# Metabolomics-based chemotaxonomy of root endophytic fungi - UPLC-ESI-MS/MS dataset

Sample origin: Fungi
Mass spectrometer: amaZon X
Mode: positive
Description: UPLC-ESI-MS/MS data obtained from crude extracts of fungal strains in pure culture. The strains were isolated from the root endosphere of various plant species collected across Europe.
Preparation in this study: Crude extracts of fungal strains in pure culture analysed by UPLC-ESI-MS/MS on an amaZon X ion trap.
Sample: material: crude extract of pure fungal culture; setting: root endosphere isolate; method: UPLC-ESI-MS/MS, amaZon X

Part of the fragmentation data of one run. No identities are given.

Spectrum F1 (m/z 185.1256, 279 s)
123.0618 / 100; 130.9273 / 14; 139.1153 / 18; 141.9074 / 36; 143.0020 / 54; 159.8892 / 18; 160.8658 / 25; 162.9590 / 15; 165.0452 / 60; 167.8341 / 16

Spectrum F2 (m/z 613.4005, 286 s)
358.1467 / 30; 359.0870 / 28; 489.1126 / 40; 506.6533 / 32; 507.1617 / 29; 523.1930 / 27; 549.0466 / 65; 553.0083 / 27; 566.0251 / 47; 567.0961 / 30
567.9948 / 32; 574.9645 / 32; 575.8668 / 32; 576.0936 / 49; 578.2394 / 69; 581.1221 / 29; 582.3981 / 27; 583.0064 / 30; 587.9795 / 29; 592.4811 / 28
593.6461 / 36; 594.1247 / 100; 594.3364 / 53; 595.1568 / 73; 596.0605 / 32; 597.1667 / 47; 602.9988 / 41; 603.6262 / 35

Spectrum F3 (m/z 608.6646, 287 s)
309.1490 / 8; 431.1942 / 7; 544.0480 / 17; 545.2460 / 7; 546.0428 / 14; 546.9354 / 9; 549.1575 / 8; 550.1359 / 8; 559.9659 / 7; 561.8885 / 7
562.1908 / 10; 562.9916 / 11; 567.0820 / 7; 570.8375 / 9; 571.1489 / 10; 572.0081 / 17; 573.1202 / 12; 573.9216 / 8; 574.2988 / 10; 575.3992 / 15
584.7164 / 8; 588.0092 / 8; 588.4590 / 7; 589.1155 / 24; 590.0031 / 16; 590.2073 / 9; 591.2355 / 100; 592.1602 / 32

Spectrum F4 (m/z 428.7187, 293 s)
215.1754 / 19; 242.9960 / 16; 257.1917 / 16; 267.2252 / 35; 275.0424 / 36; 275.9197 / 17; 298.1073 / 24; 308.1595 / 16; 340.1003 / 19; 343.1204 / 15
344.1156 / 18; 367.1454 / 70; 368.0361 / 18; 375.1985 / 17; 382.1586 / 21; 383.0939 / 36; 386.1133 / 22; 390.9874 / 25; 403.7741 / 18; 405.1918 / 17
409.2786 / 15; 410.0009 / 17; 410.2436 / 29; 411.0650 / 27; 412.3211 / 82; 413.2930 / 100; 418.1414 / 56; 419.1174 / 23

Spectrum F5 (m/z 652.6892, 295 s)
244.1049 / 35; 408.2808 / 26; 409.2390 / 42; 410.0201 / 13; 411.1219 / 20; 440.2145 / 38; 479.1378 / 22; 480.1037 / 14; 519.1375 / 14; 534.9808 / 16
566.0504 / 14; 575.0089 / 18; 581.0100 / 17; 587.9739 / 13; 598.0777 / 13; 605.0668 / 17; 607.0380 / 18; 615.0060 / 26; 616.0358 / 35; 617.0941 / 19
632.4755 / 22; 632.9574 / 38; 634.0063 / 43; 634.3134 / 22; 634.8726 / 16; 635.2834 / 100; 639.4139 / 13; 641.8968 / 14

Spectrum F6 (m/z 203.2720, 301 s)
105.0152 / 15; 111.0528 / 6; 119.0861 / 53; 121.0981 / 9; 123.1485 / 6; 133.0873 / 67; 147.0829 / 68; 160.0845 / 4; 161.1419 / 100; 175.1320 / 82

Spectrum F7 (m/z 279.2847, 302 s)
125.0173 / 23; 160.0553 / 29; 192.0222 / 22; 203.0843 / 49; 205.1846 / 25; 207.9615 / 38; 218.8430 / 83; 219.1114 / 55; 221.1508 / 50; 232.2406 / 41
240.1667 / 58; 241.2092 / 28; 242.9899 / 26; 250.0728 / 41; 251.0967 / 45; 252.1783 / 34; 254.0531 / 41; 254.9687 / 30; 259.0998 / 100; 260.1035 / 73
260.9843 / 69; 262.0232 / 25; 268.0910 / 35; 277.1133 / 52; 279.2828 / 31

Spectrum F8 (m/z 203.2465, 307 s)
105.0775 / 23; 107.1042 / 23; 119.1041 / 96; 133.1599 / 69; 145.0530 / 35; 147.1042 / 100; 159.1222 / 65; 161.0773 / 78; 173.1061 / 11; 175.0334 / 37
175.2244 / 12; 198.7723 / 20

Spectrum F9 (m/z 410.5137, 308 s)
145.1857 / 15; 150.0605 / 11; 161.1112 / 18; 171.1806 / 11; 173.0086 / 19; 178.1238 / 18; 183.0989 / 10; 205.0530 / 11; 206.1908 / 17; 221.1745 / 11
232.2431 / 9; 265.1009 / 10; 268.2136 / 15; 313.0277 / 42; 314.2095 / 10; 366.1508 / 13; 373.0872 / 14; 374.0865 / 10; 377.3349 / 11; 378.2195 / 12
391.0102 / 9; 392.2839 / 28; 393.2545 / 49; 394.2739 / 84; 395.2758 / 95; 396.2080 / 85; 397.2739 / 100; 408.2335 / 20

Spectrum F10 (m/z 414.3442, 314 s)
126.1318 / 11; 133.0215 / 4; 135.1582 / 11; 145.1408 / 14; 147.1153 / 6; 150.1725 / 4; 201.2405 / 4; 206.9906 / 4; 249.8968 / 4; 251.2407 / 7
253.9593 / 7; 272.1781 / 4; 276.1155 / 5; 311.0842 / 5; 318.1468 / 7; 342.2639 / 4; 343.2352 / 33; 353.0225 / 4; 370.0219 / 5; 372.1315 / 7
372.2991 / 4; 373.1154 / 5; 396.3466 / 41; 397.2832 / 12; 398.2618 / 26; 399.2415 / 10; 405.1806 / 4; 412.2729 / 100

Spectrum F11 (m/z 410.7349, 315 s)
157.0962 / 9; 190.0672 / 10; 213.0667 / 12; 236.0178 / 13; 246.0747 / 9; 283.2718 / 15; 284.0980 / 11; 288.8659 / 12; 313.1100 / 100; 314.0502 / 17
320.2214 / 8; 324.2577 / 12; 338.0586 / 8; 347.2643 / 8; 360.1895 / 8; 375.0662 / 10; 380.2276 / 11; 391.0948 / 38; 392.0996 / 17; 392.3711 / 12
392.6540 / 8; 393.0868 / 12; 393.2833 / 13; 394.2373 / 31; 395.2780 / 36; 396.1863 / 14; 397.2264 / 17; 399.2242 / 9

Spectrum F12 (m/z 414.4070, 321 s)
146.9777 / 3; 155.0737 / 3; 157.0402 / 4; 160.1309 / 5; 195.1639 / 4; 202.1162 / 5; 245.0217 / 4; 274.2328 / 4; 281.2465 / 4; 284.2016 / 6
330.0225 / 4; 340.3453 / 4; 341.1985 / 5; 343.3279 / 6; 366.6780 / 3; 371.1683 / 6; 372.3970 / 3; 379.1333 / 7; 394.3817 / 4; 395.2207 / 17
396.0885 / 11; 396.2817 / 8; 397.2826 / 13; 398.1656 / 11; 399.4049 / 7; 405.0481 / 3; 412.2513 / 100; 412.3855 / 11
